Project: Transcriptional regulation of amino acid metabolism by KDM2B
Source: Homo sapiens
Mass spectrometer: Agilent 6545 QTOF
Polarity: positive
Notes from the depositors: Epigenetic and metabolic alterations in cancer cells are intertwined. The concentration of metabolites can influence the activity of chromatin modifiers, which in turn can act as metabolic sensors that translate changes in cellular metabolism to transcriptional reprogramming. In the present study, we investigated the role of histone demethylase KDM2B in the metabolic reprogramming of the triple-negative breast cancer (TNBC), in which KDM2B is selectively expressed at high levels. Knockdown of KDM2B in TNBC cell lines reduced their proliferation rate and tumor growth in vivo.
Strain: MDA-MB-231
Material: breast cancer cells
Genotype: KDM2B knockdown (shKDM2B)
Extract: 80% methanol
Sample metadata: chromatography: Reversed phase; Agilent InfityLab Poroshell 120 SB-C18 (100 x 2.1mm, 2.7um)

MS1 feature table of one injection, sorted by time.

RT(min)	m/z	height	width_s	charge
13.83	205.122	3.0e5	6	-
13.83	310.200	2.8e5	6	-
13.84	282.170	1.1e6	4	-
13.84	225.090	9.3e5	4	-
13.84	925.584	6.1e5	5	1
13.84	443.112	1.7e5	4	-
13.85	116.986	1.4e6	745	-
13.85	478.206	3.4e5	5	1
13.85	242.211	2.2e5	4	-
13.87	105.072	6.8e5	56	-
13.87	243.195	3.4e5	6	-
13.87	318.280	3.1e5	3	-
13.87	229.179	3.0e5	11	-
13.87	346.128	2.0e5	4	1
13.87	391.283	1.6e5	54	-
13.88	206.011	5.6e5	8	-
13.88	288.216	3.6e5	3	-
13.88	227.200	2.2e5	10	-
13.89	197.153	4.9e5	16	-
13.89	151.148	4.2e5	4	-
13.89	284.185	3.2e5	12	-
13.90	161.059	2.3e5	4	-
13.91	770.482	2.8e5	6	2
13.91	513.992	1.9e5	6	3
13.92	338.159	2.3e5	5	1
13.94	255.242	1.1e6	6	1
13.94	533.324	5.2e5	5	1
13.94	272.257	3.1e5	6	-
13.94	271.226	1.7e5	4	-
13.95	411.271	1.6e5	4	2
13.96	277.200	8.9e5	4	1
13.96	116.071	4.7e5	9	-
13.96	322.258	4.3e5	4	1
13.96	280.187	4.2e5	4	-
13.96	191.154	3.0e5	50	-
13.96	89.079	2.4e5	4	-
13.96	318.226	1.9e5	8	-
13.96	242.193	1.6e5	7	-
13.97	181.038	7.4e5	179	-
13.97	285.205	3.4e5	5	-
13.98	312.180	3.5e5	4	-
13.98	249.148	2.6e5	5	-
13.98	271.190	2.4e5	3	-
13.98	246.206	2.3e5	17	-
13.98	217.122	2.2e5	5	-
14.01	214.252	1.3e6	5	-
14.03	94.042	8.5e5	5	-
14.03	390.190	7.4e5	4	-
14.03	337.104	6.7e5	5	1
14.03	388.211	6.6e5	3	1
14.03	206.011	5.9e5	8	-
14.03	172.152	5.3e5	57	-
14.03	288.289	4.1e5	7	-
14.03	534.343	2.4e5	6	3
14.04	402.190	4.3e5	4	1
14.04	415.046	3.5e5	3	1
14.04	346.164	3.2e5	4	1
14.04	350.280	2.0e5	4	-
14.04	167.154	1.9e5	19	-
14.07	273.206	1.1e6	5	-
14.07	294.206	7.7e5	4	-
14.07	523.994	7.6e5	7	3
14.07	245.174	6.0e5	5	-
14.07	259.190	5.9e5	4	-
14.07	221.117	5.6e5	4	1
14.07	129.127	5.4e5	5	-
14.07	277.179	3.8e5	6	-
14.07	331.119	2.9e5	5	-
14.07	322.237	2.4e5	4	1
14.07	183.174	1.7e5	10	-
14.09	253.179	3.9e5	14	-
14.09	304.166	3.7e5	3	-
14.09	227.164	2.1e5	3	-
14.09	177.007	1.9e5	87	-
14.10	287.140	6.0e5	6	-
14.10	319.166	1.6e5	6	-
14.11	203.142	1.9e5	5	-
14.11	267.267	1.7e5	13	-
14.12	426.132	4.8e5	5	1
14.12	265.179	3.7e5	5	1
14.12	288.195	2.3e5	8	1
14.13	217.179	5.0e5	8	1
14.13	280.187	2.1e5	5	-
14.13	153.091	2.0e5	15	-
14.13	242.193	1.7e5	23	-
14.14	199.169	1.2e6	5	-
14.14	111.117	6.1e5	8	-
14.14	285.289	5.5e5	5	-
14.14	209.153	5.2e5	6	-
14.14	270.262	1.7e5	9	-
14.16	303.263	9.8e5	4	-
14.16	407.112	9.7e5	5	1
14.16	226.179	8.1e5	6	-
14.16	260.185	5.7e5	6	-
14.16	177.054	4.2e5	5	-
14.16	296.185	2.9e5	4	-
14.16	271.274	2.9e5	4	-
14.17	490.279	3.4e5	3	1
14.17	466.174	1.8e5	4	-
14.18	488.301	3.2e5	4	-
14.18	476.245	2.8e5	3	1
14.18	458.233	2.3e5	4	-
14.18	486.265	1.9e5	3	1
14.18	281.137	1.8e5	4	-
14.18	489.303	1.8e5	3	-
14.19	186.221	4.6e5	5	-
14.19	310.200	1.8e5	8	-
14.21	301.285	5.6e5	6	-
14.23	288.289	9.4e5	3	1
14.23	530.259	1.7e5	4	1
14.24	163.976	9.6e5	3	-
14.25	220.146	1.8e5	4	-
14.26	270.315	1.1e6	5	1
14.26	117.091	2.5e5	6	-
14.28	346.309	4.7e5	6	1
14.28	101.096	2.0e5	5	-
14.28	139.123	1.8e5	19	-
14.29	237.184	2.2e5	16	-
14.29	267.195	1.8e5	6	-
14.29	285.205	1.7e5	10	-
14.32	518.458	1.8e5	35	-
14.33	89.116	2.7e5	26	-
14.33	322.165	1.9e5	6	-
14.33	167.106	1.9e5	9	-
14.34	359.242	1.6e5	6	-
14.35	409.281	7.0e5	5	1
14.35	392.254	6.3e5	5	1
14.36	174.988	4.9e5	24	-
14.36	338.232	4.5e5	4	1
14.36	248.185	1.7e5	14	-
14.36	426.320	1.6e5	3	-
14.38	260.185	1.3e6	6	1
14.38	229.143	3.2e5	5	-
14.40	302.196	5.1e5	6	1
14.40	151.148	2.3e5	4	-
14.40	183.137	1.8e5	15	-
14.41	225.196	1.2e6	12	-
14.45	272.221	1.3e6	4	1
14.45	185.153	5.9e5	6	-
14.45	254.211	3.7e5	4	-
14.45	202.180	3.0e5	5	-
14.45	220.205	2.3e5	5	-
14.46	179.063	1.2e6	184	-
14.46	159.112	1.1e6	215	-
14.46	506.202	3.6e5	5	1
14.46	231.137	3.0e5	5	-
14.46	167.143	2.8e5	3	-
14.46	311.232	2.0e5	6	-
14.46	86.060	2.0e5	42	-
14.47	117.102	4.0e5	149	-
14.47	331.116	2.9e5	5	-
14.47	348.143	2.1e5	6	-
14.47	370.258	2.1e5	4	-
14.49	233.153	2.6e5	8	-
14.49	250.180	2.3e5	6	-
14.49	255.195	2.0e5	19	-
14.49	251.200	1.7e5	13	-
14.50	437.031	4.2e5	5	1
14.51	306.162	2.9e5	5	-
14.51	318.226	2.7e5	15	1
14.51	451.010	1.9e5	6	1
14.51	446.032	1.8e5	5	1
14.53	478.264	5.6e5	5	1
14.53	271.226	4.0e5	11	-
14.53	219.174	2.4e5	62	-
14.54	310.200	1.4e6	4	1
14.54	214.089	5.9e5	183	-
14.54	265.179	2.8e5	4	1
14.54	282.206	2.7e5	3	-
14.55	443.112	2.9e5	6	1
14.55	245.174	2.2e5	6	-
14.55	101.096	1.9e5	6	-
14.56	286.237	3.3e5	5	-
14.56	259.190	2.5e5	5	-
14.56	277.109	2.5e5	3	-
14.57	353.222	4.1e5	8	1
14.57	183.174	2.1e5	15	-
14.60	319.295	1.1e6	6	1
14.60	104.963	1.7e5	54	-
14.60	374.161	1.7e5	4	-
14.61	187.126	1.3e6	214	-
14.61	109.101	4.1e5	42	-
14.61	221.153	2.5e5	8	-
14.61	210.185	1.6e5	6	-
14.62	239.211	4.1e5	7	-
14.62	304.248	2.8e5	29	-
14.62	256.226	2.5e5	6	-
14.63	233.189	1.2e6	5	1
14.63	336.104	5.0e5	5	1
14.63	309.205	4.4e5	6	-
14.63	399.122	2.6e5	6	1
14.63	319.078	1.9e5	5	-
14.63	326.232	1.8e5	5	-
14.63	442.278	1.6e5	6	-
14.64	430.888	7.9e5	4	1
14.64	447.914	7.6e5	4	1
14.64	355.149	5.2e5	4	1
14.64	428.890	3.8e5	4	-
14.64	445.916	3.5e5	5	-
14.64	434.881	2.5e5	4	-
14.64	451.908	2.3e5	4	-
14.64	372.176	1.6e5	4	-
14.66	243.195	1.1e6	12	-
14.66	257.210	1.1e6	6	-
14.66	236.221	8.2e5	4	-
14.66	219.195	8.1e5	4	1
14.66	153.127	3.2e5	20	-
14.66	209.189	2.6e5	3	-
14.66	255.195	2.0e5	16	-
14.68	311.232	7.3e5	5	1
14.68	270.261	3.1e5	6	-
14.68	191.179	2.9e5	3	-
14.68	267.267	2.2e5	21	1
14.68	111.081	2.1e5	30	-
14.68	295.226	1.8e5	6	-
14.69	200.200	1.6e5	31	-
14.70	375.300	2.7e5	3	-
14.72	260.221	6.8e5	15	1
14.72	221.117	3.2e5	5	-
14.72	302.232	3.1e5	6	-
14.72	299.221	2.9e5	5	-
14.72	197.190	2.6e5	5	-
14.73	262.201	1.3e6	6	1
14.73	289.085	3.2e5	4	-
14.75	310.200	4.4e5	6	-
14.75	285.205	4.3e5	6	-
14.75	111.117	3.5e5	15	-
14.76	211.169	8.2e5	8	1
14.76	376.269	3.8e5	9	-
14.76	163.133	3.3e5	68	-
14.76	359.242	2.0e5	9	-
14.76	320.243	1.8e5	24	1
14.78	352.222	8.9e5	5	-
14.78	335.195	7.4e5	5	1
14.78	267.195	4.5e5	10	-
14.78	247.169	2.0e5	6	-
14.78	207.138	1.8e5	3	-
14.79	191.154	2.7e5	30	-
14.79	169.122	2.6e5	81	-
14.79	272.257	2.1e5	6	-
14.79	101.060	2.0e5	13	-
14.79	273.206	1.8e5	6	-
14.79	259.190	1.7e5	6	-
14.79	205.157	1.7e5	3	-
14.80	483.143	8.6e5	5	1
14.80	172.152	5.2e5	180	-
14.80	287.221	4.4e5	6	-
14.80	276.216	4.3e5	4	-
14.80	324.216	2.4e5	3	-
14.80	177.007	1.6e5	38	-
14.81	314.268	2.2e5	8	-
14.83	297.241	3.8e5	22	1
14.83	322.200	2.5e5	5	1
14.84	447.347	1.7e5	26	1
14.85	181.158	2.5e5	46	-
14.86	354.284	4.0e5	4	1
14.86	291.195	2.8e5	5	-
14.86	127.112	2.2e5	139	-
14.86	108.081	1.8e5	114	-
14.87	236.073	1.2e6	81	-
14.87	349.106	9.3e5	3	1
14.87	302.138	4.1e5	4	-
14.87	288.195	3.8e5	53	-
14.87	198.185	2.4e5	17	-
14.87	234.133	1.6e5	19	-
14.88	137.132	1.9e5	8	-
14.91	517.330	2.4e5	3	1
14.91	272.221	2.3e5	7	-
14.91	183.101	2.0e5	7	-
14.91	421.127	1.6e5	4	-
14.92	283.274	7.0e5	7	-
14.92	209.153	4.6e5	26	-
14.92	151.111	2.3e5	61	-
14.93	203.106	1.3e6	4	1
14.93	221.117	1.1e6	4	1
14.93	322.237	3.0e5	3	-
14.93	238.143	2.7e5	4	-
14.94	293.174	4.2e5	4	-
14.94	167.106	2.2e5	29	-
14.95	400.167	2.4e5	4	-
14.95	143.106	1.8e5	182	-
14.95	395.404	1.8e5	6	1
14.96	372.135	9.5e5	4	1
14.96	169.085	2.5e5	5	-
14.96	447.421	2.0e5	8	-
14.96	324.307	1.9e5	9	-
14.96	374.159	1.8e5	5	-
14.96	331.266	1.7e5	6	-
14.98	313.237	4.8e5	22	1
14.98	269.258	4.5e5	10	-
14.99	186.185	1.4e6	5	-
14.99	279.158	2.3e5	42	-
14.99	224.062	2.1e5	30	-
15.00	305.173	7.9e5	8	1
15.00	404.264	5.4e5	6	-
15.00	322.200	5.3e5	7	-
15.00	270.242	5.2e5	6	-
15.00	248.185	2.1e5	6	-
15.01	470.274	1.1e6	4	1
15.01	276.216	4.1e5	6	-
15.02	295.226	4.4e5	21	-
15.02	329.152	3.7e5	4	-
15.03	234.161	8.9e5	4	-
15.03	336.104	3.6e5	5	1
15.03	97.065	3.0e5	603	-
15.03	363.146	2.8e5	4	-
15.03	185.164	2.3e5	10	-
15.03	511.070	1.6e5	4	-
15.05	324.252	1.3e6	4	1
15.05	301.177	7.1e5	4	-
15.05	87.081	4.7e5	70	-
15.05	281.247	2.7e5	37	-
15.05	369.091	2.5e5	4	-
15.05	351.124	2.0e5	4	-
15.05	401.101	1.8e5	4	-
15.05	374.141	1.7e5	3	-
15.05	287.221	1.7e5	18	-
15.05	265.215	1.6e5	6	-
15.06	315.092	4.6e5	31	1
15.06	104.107	4.6e5	46	-
15.06	237.077	2.3e5	79	-
15.06	251.200	1.9e5	37	-
15.06	485.122	1.7e5	3	-
15.07	333.118	4.1e5	37	-
15.08	343.153	6.9e5	4	-
15.08	360.180	5.6e5	4	1
15.08	362.252	3.9e5	4	-
15.08	213.184	3.5e5	100	-
15.08	345.226	3.0e5	5	-
15.08	285.241	2.2e5	8	-
15.08	299.257	1.9e5	15	-
15.09	197.189	2.7e5	8	-
15.09	183.137	2.1e5	9	-
15.10	221.153	2.0e5	8	-
15.10	121.101	1.7e5	18	-
15.11	447.346	2.4e5	13	-
15.13	302.304	1.3e6	5	1
15.13	446.430	5.2e5	12	-
15.13	527.042	4.8e5	4	1
15.13	853.225	4.3e5	3	1
15.13	86.060	2.0e5	7	-
15.14	267.267	2.6e5	21	-
15.14	325.248	1.8e5	6	-
15.14	449.099	1.8e5	5	-
15.15	274.201	8.0e5	7	-
15.15	119.086	4.9e5	111	-
15.15	298.081	3.4e5	41	-
15.15	299.078	2.5e5	37	-
15.15	346.134	2.2e5	42	1
15.16	236.074	1.2e6	94	-
15.16	286.237	2.3e5	14	-
15.17	225.184	8.3e5	7	-
15.17	262.201	7.1e5	5	-
15.17	129.979	3.2e5	6	-
15.18	330.262	7.3e5	7	-
15.18	300.289	3.0e5	41	-
15.18	311.184	1.8e5	26	-
15.18	104.963	1.6e5	11	-
15.20	87.092	4.4e5	10	-
15.21	375.218	3.5e5	31	-
15.21	366.275	2.5e5	3	-
15.22	379.131	1.3e6	4	1
15.22	163.111	7.6e5	4	1
15.22	352.295	7.0e5	4	-
15.22	705.596	6.0e5	4	1
15.22	301.188	5.8e5	4	-
15.22	673.604	2.1e5	3	1
15.22	610.316	1.9e5	3	-
15.22	181.158	1.8e5	8	-
15.23	267.195	3.5e5	7	-
15.23	285.205	3.4e5	6	-
15.23	167.106	2.5e5	21	-
15.23	86.060	1.7e5	8	-
15.24	221.117	1.3e6	4	1
15.24	147.044	4.7e5	3	-
15.24	409.130	4.2e5	4	-
15.24	203.106	2.7e5	4	-
15.24	395.151	2.3e5	4	-
15.25	191.085	1.4e6	4	-
15.25	334.115	2.8e5	30	-
15.25	294.242	2.7e5	3	-
15.26	318.299	1.0e6	6	-
15.26	273.205	6.8e5	5	-
15.26	276.216	5.6e5	5	-
15.26	193.158	5.6e5	9	-
15.26	169.085	2.6e5	8	-
15.28	185.153	2.2e5	8	-
15.29	282.206	4.4e5	5	-
15.29	255.231	2.7e5	14	-
15.30	216.195	3.7e5	52	-
15.30	225.060	1.7e5	21	-
15.31	311.184	1.8e5	3	-
15.31	411.123	1.8e5	6	-
15.33	101.060	2.9e5	49	-
15.33	221.153	2.7e5	3	-
15.33	395.405	2.5e5	10	-
15.33	344.279	1.6e5	15	-
15.34	302.268	2.1e5	3	-
15.34	247.169	1.6e5	13	-
15.36	274.237	9.9e5	6	1
